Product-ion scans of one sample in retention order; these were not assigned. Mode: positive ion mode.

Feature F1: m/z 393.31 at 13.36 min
191.083 100
347.236 70
363.234 22
288.200 19
265.963 15
112.052 13
242.890 13

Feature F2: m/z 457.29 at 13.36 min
162.057 100
274.183 22
110.073 16
181.053 15
74.098 14
81.071 13
86.098 5
91.056 5
302.179 5
72.882 5
67.056 5
163.061 4
298.989 4
103.941 4

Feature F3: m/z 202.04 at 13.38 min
175.035 100
81.072 85
67.056 79
95.087 77
145.067 59
108.046 53
55.056 53
91.056 52
117.072 50
105.072 48
119.087 46
69.071 43
107.087 41
131.087 39

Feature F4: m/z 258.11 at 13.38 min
104.109 100
175.041 34
258.113 22
231.104 19
86.098 18
125.002 18
149.025 15
161.061 13
76.041 13
95.087 12
241.125 12
203.109 12
147.046 11
81.072 11

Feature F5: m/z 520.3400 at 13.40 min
84.082 100
335.260 33
89.062 23
81.072 20
67.056 18
73.049 17
262.183 10
73.030 10
84.046 10
93.072 10
95.087 9
79.056 9
74.098 7
149.048 7

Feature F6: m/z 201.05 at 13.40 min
108.046 100
145.066 95
88.077 87
95.087 80
81.071 79
67.056 68
98.986 65
145.103 56
57.071 54
175.035 52
173.062 52
55.056 44
69.071 30
102.093 30

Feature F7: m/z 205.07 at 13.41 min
149.025 100
85.030 26
57.071 14
121.030 9
150.030 8
182.183 7
72.882 6
87.105 6
95.096 5
64.882 5

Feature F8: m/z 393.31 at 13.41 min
191.084 100
347.236 32
317.226 22
74.098 21
89.978 20
72.882 19
137.109 18
149.931 18
314.373 18
135.098 17
193.864 17
174.836 16
103.976 16
51.013 15

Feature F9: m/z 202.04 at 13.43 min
175.034 100
81.072 70
145.067 52
108.046 48
67.056 48
95.087 46
91.056 39
105.072 39
109.103 38
119.087 36
157.051 35
55.056 34
98.986 33
79.056 29

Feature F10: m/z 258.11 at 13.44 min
104.109 100
175.041 88
147.046 42
149.025 42
241.125 29
125.002 26
95.087 25
161.061 17
86.098 17
91.056 17
119.051 10
258.113 9
79.056 9
60.082 8

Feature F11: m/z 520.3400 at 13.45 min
84.082 100
335.262 51
67.056 46
93.072 29
73.030 27
81.072 26
262.184 24
74.098 15
95.087 14
73.048 13
149.047 12
84.046 11
89.062 10
91.056 9

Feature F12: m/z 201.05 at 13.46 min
108.046 100
81.071 77
67.056 66
88.077 64
175.034 56
145.067 56
95.087 56
98.986 46
109.103 45
69.071 45
173.062 45
57.071 37
145.103 37
55.056 36

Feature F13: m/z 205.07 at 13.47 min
149.025 100
85.030 30
57.071 12
91.056 10
113.878 8
121.030 7
89.979 6
90.972 5
104.003 5
124.841 5
123.983 5
113.893 5
72.880 5
104.011 5

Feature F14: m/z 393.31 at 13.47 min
74.098 100
149.025 99
191.084 86
81.071 73
95.087 65
131.087 57
67.056 52
59.051 35
91.056 29
145.104 28
162.056 27
175.041 26
55.056 26
347.238 25

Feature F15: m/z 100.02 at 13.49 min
55.056 100
83.087 97
69.035 87
83.051 24
81.072 23
58.067 22
71.051 12
59.051 11
53.040 7
79.056 6
70.038 6
71.014 5
73.080 5

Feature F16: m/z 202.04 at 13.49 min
175.035 100
81.072 86
108.046 80
67.056 73
55.056 64
95.087 62
97.103 61
145.067 57
107.087 37
105.072 36
125.098 35
145.103 32
98.986 29
91.056 27

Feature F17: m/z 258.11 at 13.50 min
175.041 100
104.109 89
147.046 40
149.025 37
125.002 22
241.125 22
95.087 16
81.071 15
86.098 15
57.071 14
161.061 14
223.113 11
119.051 8
91.056 8

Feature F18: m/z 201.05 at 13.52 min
88.077 100
108.046 100
98.986 89
67.056 37
81.072 36
145.067 35
57.071 32
137.967 32
145.104 32
109.103 31
95.087 30
173.062 28
55.056 24
69.072 23

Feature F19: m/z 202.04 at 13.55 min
175.035 100
67.056 84
119.087 83
81.072 80
108.046 77
105.072 75
55.056 71
95.087 61
91.056 55
157.051 53
97.103 53
107.087 50
125.098 47
93.071 47

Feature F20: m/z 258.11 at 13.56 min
175.041 100
104.109 76
149.025 43
147.046 39
241.125 29
91.056 19
258.112 18
95.087 17
86.098 17
125.002 16
119.051 16
57.072 16
58.067 15
199.078 14

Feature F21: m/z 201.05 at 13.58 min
108.046 100
88.078 97
98.986 76
145.067 59
57.072 57
67.056 55
102.093 46
145.103 45
69.071 43
74.062 41
173.062 39
175.035 38
81.071 37
95.087 33

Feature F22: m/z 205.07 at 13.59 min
149.025 100
85.030 27
57.072 20
121.031 14
60.046 12
91.056 11
65.040 6
81.035 5
113.873 4
150.030 3
105.072 3
81.073 3
145.067 3
175.960 3

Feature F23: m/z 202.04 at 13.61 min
105.071 100
95.087 99
175.034 95
81.071 91
108.046 87
119.087 83
67.056 73
133.103 70
131.087 56
79.056 54
107.087 53
145.103 52
91.056 50
69.071 49

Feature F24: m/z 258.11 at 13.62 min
104.109 100
175.041 66
147.046 45
86.098 17
125.002 17
57.071 15
67.056 14
157.067 14
219.031 14
149.026 14
185.062 13
241.124 10
81.071 10
76.041 10

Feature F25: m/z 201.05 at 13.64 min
88.077 100
108.046 97
57.071 63
81.072 50
67.056 47
95.087 40
109.103 33
102.093 33
175.035 32
55.056 25
145.067 25
69.072 25
145.103 16
74.062 16

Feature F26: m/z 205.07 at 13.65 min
149.025 100
85.030 31
57.071 27
121.031 11
60.046 6
159.083 5
81.035 5
150.029 5
65.040 4
72.881 4
91.056 4
187.079 3
89.976 3
111.047 3

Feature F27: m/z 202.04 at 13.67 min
81.072 100
67.056 95
119.087 89
95.087 88
109.103 87
105.072 81
175.034 78
108.046 76
91.056 60
55.056 56
157.051 50
147.119 45
133.103 43
107.087 42

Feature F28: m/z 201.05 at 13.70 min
67.056 100
109.103 73
108.046 60
81.072 47
57.071 44
95.087 40
175.034 38
88.077 36
91.056 15
69.071 15
55.056 14
80.051 13
57.035 12
137.966 12

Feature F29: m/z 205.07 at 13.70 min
149.025 100
85.030 29
57.071 26
121.030 9
150.029 6
72.881 6
137.990 5
93.072 5
113.874 4
98.107 4
84.974 4
95.094 4
93.035 4
81.049 4

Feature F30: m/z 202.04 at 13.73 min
67.056 100
109.103 72
81.071 64
145.067 55
57.071 47
95.087 46
108.046 44
175.034 41
119.088 35
97.103 33
147.119 32
125.098 30
105.072 30
91.056 29

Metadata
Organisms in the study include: Bacteria, Fungi
MS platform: Q Exactive Plus
Setting: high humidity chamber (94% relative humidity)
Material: building material coupon swab
Title: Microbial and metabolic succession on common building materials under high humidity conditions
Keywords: metabolomics, built environment
MassIVE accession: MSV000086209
